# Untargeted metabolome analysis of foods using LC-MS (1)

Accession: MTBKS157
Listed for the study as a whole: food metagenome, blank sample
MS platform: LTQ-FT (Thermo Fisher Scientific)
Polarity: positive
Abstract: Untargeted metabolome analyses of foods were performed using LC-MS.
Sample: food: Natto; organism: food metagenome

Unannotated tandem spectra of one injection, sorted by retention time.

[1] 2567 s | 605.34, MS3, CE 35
m/z	I
226.097	57
340.858	19
341.458	16
374.128	10
445.495	7
460.358	16
471.206	59
472.278	7
488.327	100
506.353	17
508.253	9
570.433	25
587.237	52
588.488	53

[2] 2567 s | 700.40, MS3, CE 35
m/z	I
269.646	10
281.981	8
358.064	19
421.177	6
470.272	7
475.143	5
488.111	28
535.308	26
585.545	10
586.434	11
665.261	43
672.254	22
682.594	100
683.356	59

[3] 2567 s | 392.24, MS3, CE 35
m/z	I
199.168	18
227.014	100
277.089	6
295.185	8
374.276	8

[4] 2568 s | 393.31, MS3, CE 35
m/z	I
199.180	18
200.104	14
227.047	75
228.044	100
277.205	3
278.161	8
295.122	4
296.074	10
375.269	21

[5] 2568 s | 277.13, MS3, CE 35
m/z	I
249.156	100

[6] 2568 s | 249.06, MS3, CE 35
m/z	I
86.055	5
135.957	41
164.012	7
181.037	5
186.112	9
204.135	100
231.056	2

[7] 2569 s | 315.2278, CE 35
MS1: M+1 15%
m/z	I
156.033	100
269.299	4
297.218	7

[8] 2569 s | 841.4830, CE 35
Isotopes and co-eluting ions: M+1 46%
m/z	I
563.413	30
629.370	100
775.184	5

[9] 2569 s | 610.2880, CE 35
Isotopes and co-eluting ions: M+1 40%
m/z	I
226.974	6
392.238	100
445.270	8
592.393	6

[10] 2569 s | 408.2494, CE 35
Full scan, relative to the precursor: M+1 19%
m/z	I
249.178	13
277.041	100
390.286	3

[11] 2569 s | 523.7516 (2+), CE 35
m/z	I
207.125	20
235.044	30
295.057	11
364.232	16
393.353	12
398.199	23
408.068	55
497.340	21
514.763	16
550.202	11
649.255	26
683.416	64
762.536	12
812.450	100

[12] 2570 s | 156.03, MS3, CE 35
m/z	I
69.991	12
72.033	5
81.844	6
85.982	8
87.903	87
96.023	15
96.894	5
100.003	100
113.996	11
120.993	11
128.073	23
135.975	17
138.022	88
139.020	9

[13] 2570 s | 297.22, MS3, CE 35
m/z	I
181.974	13
206.217	2
251.150	14
252.187	5
269.263	100

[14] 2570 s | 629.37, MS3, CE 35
m/z	I
226.181	3
252.106	4
254.137	5
279.179	7
323.228	46
351.237	100
420.320	2
448.388	2
466.431	7
532.238	8
542.288	4
611.359	4

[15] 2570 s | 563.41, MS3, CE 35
m/z	I
252.250	4
269.202	5
323.260	12
351.216	67
353.070	3
422.404	5
434.383	9
448.206	2
450.268	85
464.119	8
466.444	7
535.511	100
545.398	9

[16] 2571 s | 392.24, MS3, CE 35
m/z	I
199.130	23
227.061	100
277.231	9
295.159	9
374.208	12

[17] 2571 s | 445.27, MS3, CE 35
m/z	I
183.304	9
187.146	5
199.208	24
216.081	14
227.074	69
259.200	18
277.134	55
298.226	8
348.282	15
374.167	21
376.352	15
399.398	10
417.257	100
427.186	36

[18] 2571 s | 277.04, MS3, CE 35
m/z	I
249.114	100

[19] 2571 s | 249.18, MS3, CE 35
m/z	I
85.904	5
135.989	56
164.014	5
180.997	5
186.128	4
204.131	100
231.746	5

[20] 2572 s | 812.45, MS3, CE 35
m/z	I
249.163	3
397.257	7
398.337	7
408.246	4
415.225	6
528.205	5
544.348	4
612.377	3
629.350	6
639.300	6
657.410	18
683.558	10
766.631	8
794.389	100

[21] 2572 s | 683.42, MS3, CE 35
m/z	I
267.049	26
285.198	11
286.009	19
316.232	19
398.214	40
415.077	20
500.344	24
507.892	13
528.387	85
552.293	15
637.447	16
648.059	18
665.440	100
666.312	14

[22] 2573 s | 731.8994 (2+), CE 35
m/z	I
481.302	11
482.174	6
499.378	9
549.317	5
577.408	5
594.376	8
595.438	19
612.395	31
631.974	8
851.496	100
852.644	5
964.541	24
1035.530	6
1149.608	7

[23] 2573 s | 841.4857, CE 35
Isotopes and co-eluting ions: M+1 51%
m/z	I
351.276	3
535.490	2
563.378	26
613.417	2
629.398	100
775.267	10

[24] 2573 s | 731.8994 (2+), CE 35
m/z	I
481.216	9
482.234	9
499.285	9
594.372	12
595.321	24
612.372	25
613.359	8
632.112	13
851.466	100
852.498	32
964.521	24
965.580	10
1035.548	7
1149.524	6

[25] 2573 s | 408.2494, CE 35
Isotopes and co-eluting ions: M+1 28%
m/z	I
249.115	15
277.022	100
390.202	3

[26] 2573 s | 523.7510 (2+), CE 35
m/z	I
207.088	23
235.054	27
364.242	16
398.242	29
408.101	43
497.350	22
505.282	7
514.795	18
550.281	11
631.302	9
649.320	20
683.422	60
762.378	12
812.452	100

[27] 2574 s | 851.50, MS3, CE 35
m/z	I
356.261	17
455.311	35
496.292	10
540.436	14
566.411	15
568.341	27
625.513	25
678.364	34
679.416	8
696.376	100
714.503	8
815.566	14
833.487	63
834.510	24

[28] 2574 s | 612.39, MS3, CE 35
m/z	I
367.341	4
427.124	4
464.355	4
481.222	19
482.443	4
498.127	10
499.435	9
549.385	7
550.213	3
567.502	3
577.380	18
584.325	6
594.352	62
595.293	100

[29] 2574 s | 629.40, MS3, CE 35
m/z	I
226.168	5
252.146	5
254.129	4
279.149	8
323.282	45
351.216	100
448.324	4
466.344	6
532.357	9
542.416	7
611.292	4

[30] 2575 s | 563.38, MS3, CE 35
m/z	I
252.178	3
254.031	5
323.194	13
351.287	43
434.360	3
449.465	7
450.338	53
464.169	4
466.313	13
518.346	3
519.604	4
535.515	100
545.230	4

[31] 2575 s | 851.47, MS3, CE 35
m/z	I
455.314	35
540.359	12
548.118	13
550.442	10
566.405	14
568.388	29
625.532	17
678.384	27
679.477	10
696.397	100
714.441	13
815.515	13
833.405	61
834.464	23

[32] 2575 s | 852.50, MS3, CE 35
m/z	I
267.260	16
456.242	16
541.372	30
568.549	23
569.405	28
586.600	18
678.491	19
679.465	30
680.508	16
696.321	63
697.597	100
715.455	17
833.668	36
834.578	74

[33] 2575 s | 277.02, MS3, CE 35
m/z	I
119.995	3
249.152	100

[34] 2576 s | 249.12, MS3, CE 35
m/z	I
136.031	55
180.998	10
185.961	20
204.162	100
213.875	3
231.120	8
232.102	4

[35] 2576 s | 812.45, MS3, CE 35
m/z	I
397.319	3
398.372	6
497.420	7
510.325	6
526.254	6
528.267	5
612.404	3
629.476	3
639.171	3
657.298	20
683.470	6
749.414	4
776.447	6
794.526	100

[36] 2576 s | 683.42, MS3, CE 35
m/z	I
249.106	14
257.996	17
285.532	25
286.227	53
342.221	19
397.316	20
398.229	70
399.463	20
415.224	15
500.411	21
528.382	99
637.560	29
665.370	100
666.491	44

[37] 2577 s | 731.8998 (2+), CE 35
m/z	I
481.227	9
482.285	6
499.330	7
577.229	5
594.490	12
595.364	20
612.354	25
631.919	9
851.493	100
852.502	5
964.537	24
1035.577	7
1066.573	7
1149.599	8

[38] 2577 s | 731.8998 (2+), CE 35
m/z	I
481.282	7
482.264	8
499.298	8
577.296	7
594.420	12
595.349	24
612.367	33
613.435	8
632.111	11
851.499	100
852.569	36
964.517	26
965.583	9
1149.699	8

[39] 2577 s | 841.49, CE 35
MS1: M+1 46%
m/z	I
563.378	29
613.362	3
629.469	100
774.941	5
775.668	10

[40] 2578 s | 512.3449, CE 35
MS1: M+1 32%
m/z	I
168.943	6
300.156	100
381.323	5
399.319	3
494.425	8

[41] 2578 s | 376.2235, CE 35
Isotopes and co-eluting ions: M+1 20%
m/z	I
183.081	34
211.084	100
217.127	5
245.065	24
279.185	3
358.330	4

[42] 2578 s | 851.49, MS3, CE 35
m/z	I
267.126	8
397.189	12
455.328	34
496.503	8
540.501	13
566.261	13
568.451	25
625.355	9
678.355	14
696.371	100
714.493	9
805.624	11
833.583	75
834.448	13

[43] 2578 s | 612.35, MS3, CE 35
m/z	I
367.213	4
464.379	6
470.362	4
481.407	18
498.114	7
506.362	4
524.023	3
549.517	9
565.725	3
567.447	3
577.353	34
584.240	5
594.381	90
595.424	100

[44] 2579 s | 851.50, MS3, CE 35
m/z	I
356.276	15
397.272	14
455.161	34
496.364	9
540.236	8
566.256	15
568.313	29
583.417	10
625.483	18
678.382	26
696.369	100
815.576	12
833.411	46
834.566	17

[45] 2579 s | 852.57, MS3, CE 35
m/z	I
356.292	19
455.247	22
456.318	50
541.572	22
549.565	17
567.243	24
569.305	41
679.472	41
680.435	23
696.234	37
697.425	100
715.430	16
834.441	60
835.605	56

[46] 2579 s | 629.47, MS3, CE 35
m/z	I
226.186	3
252.120	3
254.161	4
279.102	6
323.306	45
351.283	100
448.364	4
466.376	5
532.379	11
542.421	5
611.591	2

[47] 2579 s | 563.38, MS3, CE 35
m/z	I
252.201	6
323.190	26
351.185	77
353.479	7
422.384	7
434.534	18
436.486	5
438.541	5
450.399	82
464.391	7
466.372	10
519.457	11
535.481	100
545.405	20

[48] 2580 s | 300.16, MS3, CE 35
m/z	I
141.036	22
168.964	100
187.075	2
203.138	9
282.152	11

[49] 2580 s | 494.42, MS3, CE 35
m/z	I
185.032	8
254.277	4
264.783	11
281.973	18
352.127	3
353.274	6
381.217	100
394.752	6
395.497	9
423.351	9
432.099	3
457.644	7
466.482	39
476.479	9

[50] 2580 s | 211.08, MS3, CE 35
m/z	I
183.055	100

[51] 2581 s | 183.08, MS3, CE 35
m/z	I
68.901	4
69.977	100
85.999	27
113.990	7
154.798	5

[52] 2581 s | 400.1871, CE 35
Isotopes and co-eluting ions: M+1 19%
m/z	I
162.095	3
165.963	6
206.051	4
207.153	23
235.003	100
241.166	2
253.171	7
255.126	5
269.131	5
283.143	11
364.092	4
382.177	23

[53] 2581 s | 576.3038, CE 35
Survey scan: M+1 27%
m/z	I
227.114	8
231.038	8
277.178	23
280.235	8
298.195	32
374.221	11
392.317	9
417.270	37
427.248	8
445.269	100
505.328	23
530.365	14
557.533	8
558.330	29

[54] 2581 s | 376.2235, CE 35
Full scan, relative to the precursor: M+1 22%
m/z	I
183.162	39
211.102	100
217.183	6
229.107	2
244.998	31
279.179	4
358.117	4
366.725	3

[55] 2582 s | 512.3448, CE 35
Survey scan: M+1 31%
m/z	I
168.911	6
300.164	100
381.175	5
397.104	5
399.215	4
494.310	8

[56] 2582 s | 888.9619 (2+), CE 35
m/z	I
676.333	32
677.400	14
796.496	10
851.484	100
852.477	30
871.551	11
908.606	17
909.544	17
926.442	20
964.516	24
1035.475	11
1149.571	25
1150.574	10
1262.605	11

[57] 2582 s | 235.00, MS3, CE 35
m/z	I
207.012	100

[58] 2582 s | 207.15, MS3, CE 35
m/z	I
120.074	14
135.883	4
159.060	3
161.991	100
189.053	3
190.089	3

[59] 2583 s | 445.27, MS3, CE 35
m/z	I
169.082	7
227.119	33
231.023	14
232.163	13
259.209	6
277.208	93
280.316	12
330.332	10
356.149	8
374.263	38
376.193	32
399.278	15
417.292	100
427.337	29

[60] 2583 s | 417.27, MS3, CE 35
m/z	I
197.206	7
199.145	10
225.119	7
231.187	21
243.027	50
244.298	17
249.095	17
270.505	29
271.216	48
298.136	100
372.229	35
374.226	35
399.768	8
400.372	87

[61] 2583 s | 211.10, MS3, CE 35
m/z	I
183.095	100

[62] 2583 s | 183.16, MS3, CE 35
m/z	I
69.928	100
85.884	23
114.102	10

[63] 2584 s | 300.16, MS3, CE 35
m/z	I
141.053	21
168.973	100
187.043	3
203.087	11
282.112	5

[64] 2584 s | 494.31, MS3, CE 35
m/z	I
165.262	8
209.156	18
223.241	10
282.226	16
325.752	8
347.001	3
381.204	100
423.457	9
425.366	15
433.573	7
448.308	3
449.093	4
458.523	5
466.499	41

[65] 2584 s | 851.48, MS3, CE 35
m/z	I
356.413	12
455.102	36
520.105	21
540.526	11
548.185	12
566.217	27
568.375	37
583.284	17
625.294	11
678.361	51
696.363	100
815.531	13
833.503	54
834.510	23

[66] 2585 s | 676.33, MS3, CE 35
m/z	I
226.184	23
334.073	66
426.602	22
445.076	60
451.224	33
471.271	30
488.378	19
525.934	19
541.621	45
542.429	74
559.345	90
641.525	40
658.403	50
659.489	100

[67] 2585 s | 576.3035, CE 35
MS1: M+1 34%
m/z	I
227.157	9
277.075	23
280.221	7
298.113	33
374.214	10
390.232	6
392.197	9
417.258	37
427.198	6
445.216	100
505.350	21
530.384	10
557.533	7
558.297	27

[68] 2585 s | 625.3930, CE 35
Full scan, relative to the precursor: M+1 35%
m/z	I
215.179	27
269.223	6
280.080	4
298.327	11
383.217	33
393.314	7
411.193	100
425.343	82
508.319	5
510.414	3
512.391	3
606.737	7
607.431	27
615.510	2

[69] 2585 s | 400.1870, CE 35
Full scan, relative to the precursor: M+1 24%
m/z	I
162.054	3
166.033	6
206.154	5
207.054	19
235.030	100
241.106	3
253.198	4
269.041	11
283.168	3
364.174	5
382.159	21

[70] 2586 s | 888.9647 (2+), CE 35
m/z	I
676.439	33
677.413	11
813.479	8
851.471	100
852.429	34
871.400	12
908.400	15
909.471	20
926.483	16
964.593	27
1035.590	16
1149.592	38
1150.623	13
1262.630	11

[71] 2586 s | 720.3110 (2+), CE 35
m/z	I
359.193	26
492.466	23
507.408	28
556.478	21
569.976	19
587.919	21
602.417	20
654.391	22
701.371	100
702.360	82
882.494	24
883.584	20
1079.694	88
1080.695	23

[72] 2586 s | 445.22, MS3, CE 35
m/z	I
227.183	23
231.082	11
232.128	10
258.979	7
277.159	51
280.279	14
298.096	6
330.304	6
356.116	3
374.157	26
376.189	14
381.796	4
417.343	100
427.256	23

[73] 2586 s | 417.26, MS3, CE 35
m/z	I
199.174	7
201.212	14
231.130	6
243.138	64
253.185	25
270.023	7
271.118	56
298.209	100
302.955	14
320.203	7
346.241	9
372.325	37
374.169	12
400.225	84

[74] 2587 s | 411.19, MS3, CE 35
m/z	I
201.049	9
211.019	9
229.204	3
269.218	3
280.176	23
298.178	48
308.260	3
324.212	8
326.169	14
348.251	7
366.252	5
381.233	3
383.337	100
393.331	83

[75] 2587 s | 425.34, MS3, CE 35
m/z	I
210.918	2
215.098	100

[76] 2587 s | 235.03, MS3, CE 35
m/z	I
207.036	100

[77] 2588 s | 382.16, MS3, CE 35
m/z	I
120.036	43
166.074	20
187.937	8
202.762	2
235.145	41
263.121	100
269.067	24
283.042	4
335.148	5
337.295	10
345.135	2
354.252	7
364.075	23
365.301	68

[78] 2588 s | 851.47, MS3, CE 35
m/z	I
397.468	17
455.509	14
540.408	17
550.311	13
566.338	12
568.308	52
660.524	13
678.482	35
679.489	16
696.393	71
815.791	19
833.446	100
834.353	33
835.007	19

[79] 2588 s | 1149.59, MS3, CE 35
m/z	I
454.928	12
464.451	17
484.053	8
609.329	13
696.401	21
718.167	17
725.430	9
753.541	43
771.261	49
849.188	53
849.871	44
851.526	100
977.615	19
1132.040	22

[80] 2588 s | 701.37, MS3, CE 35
m/z	I
368.385	37
411.549	12
486.681	44
503.583	25
515.310	97
519.305	20
527.472	29
570.197	61
584.724	43
641.396	100
683.512	79

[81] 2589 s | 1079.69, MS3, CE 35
m/z	I
290.524	18
494.934	18
655.689	14
694.196	29
752.661	11
770.534	7
792.566	6
883.150	11
924.719	10
1026.134	31
1061.391	100
1062.413	61

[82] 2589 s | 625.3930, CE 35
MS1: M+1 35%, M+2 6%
m/z	I
211.110	3
215.158	22
269.097	6
280.237	4
298.144	11
383.227	32
393.334	7
411.288	100
425.243	71
508.379	6
512.406	2
606.909	3
607.513	23

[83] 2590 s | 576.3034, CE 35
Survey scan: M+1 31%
m/z	I
227.125	7
231.100	5
277.101	25
280.208	5
298.116	34
374.263	10
390.203	7
417.226	37
427.339	7
445.215	100
505.271	24
530.411	11
540.249	4
558.201	32

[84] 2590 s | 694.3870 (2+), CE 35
m/z	I
459.231	2
555.607	3
580.240	3
587.526	6
623.061	6
627.993	3
628.708	4
637.032	100
929.604	10
1173.675	3

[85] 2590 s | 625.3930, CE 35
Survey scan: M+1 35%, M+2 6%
m/z	I
211.056	3
215.092	22
269.141	4
298.117	10
383.276	29
384.282	6
393.272	5
411.237	100
412.262	19
425.270	70
426.262	14
508.364	5
607.405	24
608.433	11

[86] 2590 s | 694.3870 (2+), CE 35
m/z	I
459.330	2
580.576	4
587.437	3
622.895	5
623.512	3
628.267	5
637.148	100
929.536	8
930.647	3
1173.702	2

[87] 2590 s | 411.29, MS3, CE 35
m/z	I
195.027	2
201.103	11
211.030	8
229.184	4
269.073	3
280.164	20
298.134	50
314.076	2
324.147	4
326.045	10
348.274	9
366.058	3
383.307	100
393.239	73

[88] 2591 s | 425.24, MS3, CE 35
m/z	I
215.165	100

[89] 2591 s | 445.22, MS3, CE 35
m/z	I
169.302	5
227.135	38
231.202	9
277.115	68
280.217	20
328.274	3
348.273	5
356.163	6
374.334	26
376.177	16
399.366	8
417.191	100
427.304	16
428.116	3

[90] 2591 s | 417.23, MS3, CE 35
m/z	I
225.330	7
227.178	10
243.144	31
244.154	3
249.297	5
253.039	7
271.118	65
298.247	86
302.942	8
320.187	7
372.244	18
374.277	21
399.290	3
400.244	100

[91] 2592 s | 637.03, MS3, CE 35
m/z	I
344.218	16
443.343	7
469.896	10
496.388	19
527.163	10
555.497	16
571.939	9
580.353	82
581.003	20
587.545	24
610.539	11
614.540	7
623.079	100
628.303	24
